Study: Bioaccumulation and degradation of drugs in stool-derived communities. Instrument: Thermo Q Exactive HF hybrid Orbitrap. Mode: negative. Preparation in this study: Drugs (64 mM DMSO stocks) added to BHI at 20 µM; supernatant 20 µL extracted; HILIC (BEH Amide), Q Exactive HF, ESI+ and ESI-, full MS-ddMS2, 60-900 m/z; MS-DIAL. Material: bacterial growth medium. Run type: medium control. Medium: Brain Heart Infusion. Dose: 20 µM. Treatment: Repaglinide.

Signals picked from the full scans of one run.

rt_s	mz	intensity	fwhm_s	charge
159	526.253	3.7e5	2	-
159	171.040	3.6e5	2	-
159	202.035	3.0e5	3	-
159	401.204	2.9e5	7	-
159	218.067	2.9e5	2	-
159	462.258	2.5e5	3	-
159	463.242	2.4e5	2	-
159	155.082	2.0e5	2	-
159	380.005	1.7e5	2	-
159	433.158	1.6e5	2	-
160	424.032	1.3e6	2	1
160	229.046	1.2e6	2	-
160	354.141	9.8e5	2	-
160	383.167	9.4e5	2	-
160	262.087	9.1e5	2	-
160	332.183	8.7e5	2	-
160	454.205	7.0e5	3	1
160	367.105	6.3e5	2	-
160	130.061	6.3e5	2	-
160	417.199	5.9e5	3	-
160	310.097	5.8e5	3	-
160	314.100	5.8e5	2	-
160	163.024	5.7e5	3	-
160	284.045	5.5e5	2	-
160	265.094	5.4e5	3	-
160	415.139	5.0e5	2	-
160	431.215	4.9e5	3	-
160	357.251	4.2e5	3	-
160	393.152	3.5e5	3	-
160	243.018	3.3e5	3	-
160	218.103	3.2e5	1	-
160	420.199	3.2e5	2	-
160	401.076	3.1e5	2	-
160	472.241	3.1e5	4	-
160	389.131	2.8e5	3	-
160	341.183	2.7e5	8	-
160	440.179	2.6e5	2	-
160	470.226	2.6e5	4	-
160	606.300	2.5e5	2	-
160	133.042	2.4e5	6	-
